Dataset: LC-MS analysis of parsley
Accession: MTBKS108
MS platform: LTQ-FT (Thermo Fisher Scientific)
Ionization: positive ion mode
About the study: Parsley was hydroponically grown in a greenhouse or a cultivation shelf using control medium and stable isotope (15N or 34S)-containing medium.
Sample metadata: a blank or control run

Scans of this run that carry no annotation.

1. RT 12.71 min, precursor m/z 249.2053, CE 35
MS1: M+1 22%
(100.919 612) (114.930 3137)
(116.923 941) (161.049 263)
(173.014 10000) (175.118 930)
(193.108 451) (203.094 764)
(207.894 825) (208.889 325)
(221.106 1055) (231.027 2236)

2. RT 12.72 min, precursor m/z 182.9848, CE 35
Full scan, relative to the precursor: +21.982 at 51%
(141.865 10000)

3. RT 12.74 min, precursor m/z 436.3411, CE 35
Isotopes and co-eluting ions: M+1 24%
(149.090 347) (391.001 10000)
(393.895 219) (418.006 544)

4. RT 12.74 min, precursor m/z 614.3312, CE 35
(426.288 2954) (447.264 5996)
(459.261 1720) (535.009 1698)
(567.604 4622) (570.018 6177)
(573.284 1715) (585.660 4133)
(586.821 7363) (594.703 5000)
(595.766 3845) (596.674 10000)
(597.655 9199) (604.266 2861)
(608.557 5488)

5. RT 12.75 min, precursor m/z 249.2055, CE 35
(115.042 2698) (116.927 1650)
(146.963 387) (173.031 10000)
(174.991 731) (187.087 228)
(190.939 350) (193.076 571)
(203.110 1259) (207.046 776)
(208.008 1217) (209.061 391)
(221.114 575) (226.943 302)
(230.939 2822)

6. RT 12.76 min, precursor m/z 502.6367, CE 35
(281.038 901) (291.326 519)
(330.044 1740) (404.826 1718)
(414.985 477) (441.032 477)
(456.148 4065) (461.115 6792)
(462.008 987) (472.885 1107)
(474.446 1231) (481.411 2159)
(483.930 10000) (484.787 4568)
(485.442 4653) (487.560 1058)

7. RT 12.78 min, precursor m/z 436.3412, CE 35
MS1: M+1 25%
(148.871 491) (376.824 265)
(389.735 205) (391.214 10000)
(394.859 302) (407.773 243)
(417.992 562) (419.182 299)

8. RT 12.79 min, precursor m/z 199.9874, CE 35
(111.069 230) (158.884 10000)
(181.926 523)

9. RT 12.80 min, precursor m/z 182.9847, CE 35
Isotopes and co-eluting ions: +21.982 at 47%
(141.890 10000) (165.088 226)

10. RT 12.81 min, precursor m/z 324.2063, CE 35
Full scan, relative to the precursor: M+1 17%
(212.082 304) (268.178 10000)

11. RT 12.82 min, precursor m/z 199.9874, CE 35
(158.859 10000) (181.857 783)

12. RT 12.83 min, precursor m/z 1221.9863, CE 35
(511.967 332) (766.098 399)
(766.987 492) (778.243 1376)
(864.145 428) (865.920 330)
(878.186 2546) (879.059 457)
(890.113 1504) (958.019 334)
(970.028 537) (978.025 3215)
(979.036 387) (990.155 5229)
(991.260 406) (1090.119 10000)
(1091.026 778) (1186.807 313)

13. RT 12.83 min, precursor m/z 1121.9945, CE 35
(443.158 266) (554.145 296)
(555.132 323) (566.185 693)
(666.313 261) (675.330 427)
(699.503 290) (766.127 338)
(778.118 1453) (790.155 518)
(878.160 2764) (879.100 1398)
(890.271 5532) (891.221 1130)
(970.211 894) (990.255 10000)
(991.141 2169) (1103.742 542)

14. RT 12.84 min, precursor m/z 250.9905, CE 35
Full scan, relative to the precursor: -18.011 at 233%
(99.038 645) (116.973 685)
(123.042 649) (136.095 784)
(155.127 663) (175.054 3083)
(179.889 779) (180.944 789)
(189.029 764) (195.049 953)
(207.140 839) (208.958 2201)
(210.005 2212) (222.905 1592)
(226.802 958) (232.981 10000)
(235.030 1936) (250.993 767)

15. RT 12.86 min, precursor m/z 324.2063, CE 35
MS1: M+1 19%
(212.125 316) (268.196 10000)

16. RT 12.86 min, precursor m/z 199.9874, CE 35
(158.948 10000) (182.052 640)

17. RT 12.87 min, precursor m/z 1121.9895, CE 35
(554.108 380) (565.869 298)
(666.070 537) (667.249 337)
(678.204 313) (758.041 622)
(765.972 277) (775.330 298)
(778.140 1328) (779.187 279)
(780.332 268) (858.066 685)
(878.160 2456) (879.297 718)
(890.057 3076) (891.147 431)
(990.085 10000) (991.179 1106)

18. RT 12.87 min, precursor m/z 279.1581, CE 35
(149.033 5850) (167.057 2837)
(204.961 10000) (233.949 201)
(235.056 370) (237.809 3101)
(243.260 269) (250.913 579)
(255.190 547) (260.955 2373)
(263.998 230)

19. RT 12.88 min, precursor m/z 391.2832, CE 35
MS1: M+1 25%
(148.812 10000) (149.913 5312)
(167.101 1859) (193.063 550)
(237.209 709) (279.334 2076)
(280.169 1907) (284.080 584)
(308.176 953) (346.132 685)
(347.307 1786) (349.426 770)
(350.958 3218) (352.000 1083)
(368.842 1181) (373.998 3149)
(375.182 1288) (382.700 532)

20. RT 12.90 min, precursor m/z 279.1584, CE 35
(149.070 3320) (166.953 2338)
(204.855 10000) (223.101 287)
(235.073 417) (236.270 214)
(237.923 2018) (243.156 242)
(250.918 378) (260.997 1851)

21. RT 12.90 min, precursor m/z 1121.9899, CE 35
(666.074 368) (666.994 330)
(678.305 282) (766.207 1193)
(767.164 552) (769.745 262)
(770.490 316) (778.252 428)
(779.073 375) (790.161 1013)
(877.511 920) (878.185 3821)
(879.022 443) (890.274 3000)
(891.264 631) (970.118 629)
(990.157 10000) (991.076 2159)

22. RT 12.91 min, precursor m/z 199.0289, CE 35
(67.055 1339) (69.039 3193)
(78.959 1841) (81.063 3809)
(83.011 5439) (86.067 1465)
(93.040 2593) (95.097 3005)
(97.025 4807) (99.891 2325)
(107.077 3696) (110.997 5015)
(114.033 1566) (121.031 3389)
(127.998 1759) (157.836 10000)
(163.180 1267) (181.129 1425)

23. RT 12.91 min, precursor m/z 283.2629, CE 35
(89.048 783) (94.952 611)
(97.057 602) (109.061 1371)
(133.041 1461) (135.072 1081)
(149.143 1040) (150.923 405)
(155.054 387) (177.127 1230)
(237.144 660) (239.038 411)
(247.303 2605) (260.208 569)
(262.984 492) (265.133 10000)
(267.221 765) (267.986 827)

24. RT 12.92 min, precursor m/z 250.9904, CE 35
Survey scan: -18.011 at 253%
(98.904 1078) (117.037 1278)
(133.055 438) (136.046 1384)
(137.084 821) (175.034 2422)
(180.094 1443) (191.138 667)
(206.966 531) (208.935 3809)
(209.850 6016) (222.881 1472)
(227.134 1045) (230.063 608)
(233.100 10000) (235.143 1808)
(236.006 548) (236.912 571)

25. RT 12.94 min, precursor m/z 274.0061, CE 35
(108.997 1187) (162.969 2384)
(174.091 526) (175.119 562)
(190.212 806) (191.201 834)
(200.974 1433) (211.105 601)
(213.802 602) (217.135 2791)
(228.149 662) (229.088 662)
(230.283 833) (231.232 1493)
(232.957 10000) (252.070 747)
(256.206 8574) (258.785 976)

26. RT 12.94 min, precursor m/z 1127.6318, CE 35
(896.146 10000)

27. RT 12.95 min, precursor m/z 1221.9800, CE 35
(666.255 323) (766.220 1115)
(778.269 569) (878.148 2021)
(890.219 3958) (970.187 280)
(976.167 224) (978.105 2998)
(979.082 213) (990.236 6562)
(1008.629 319) (1090.158 10000)
(1091.141 786)

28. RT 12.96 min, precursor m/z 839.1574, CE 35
(711.676 3911) (794.895 10000)
(797.636 1973) (818.820 2793)
(820.795 6821) (821.788 3274)
(823.787 5327)

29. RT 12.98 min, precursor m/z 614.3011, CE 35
(351.898 558) (487.925 947)
(521.364 883) (543.773 1433)
(549.871 1218) (551.412 3608)
(569.744 7549) (571.316 774)
(571.916 1910) (577.934 5576)
(584.572 3181) (585.367 1106)
(588.812 1393) (594.400 3137)
(595.460 10000) (597.829 2061)
(598.852 8433)

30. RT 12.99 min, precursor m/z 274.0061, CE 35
(145.176 690) (167.163 1412)
(168.027 2051) (185.152 1367)
(186.233 1298) (189.235 990)
(203.239 704) (209.057 601)
(230.074 726) (231.229 2316)
(233.048 3406) (242.134 1519)
(245.995 2620) (247.060 2522)
(250.283 1215) (251.028 2847)
(255.289 7300) (255.920 10000)
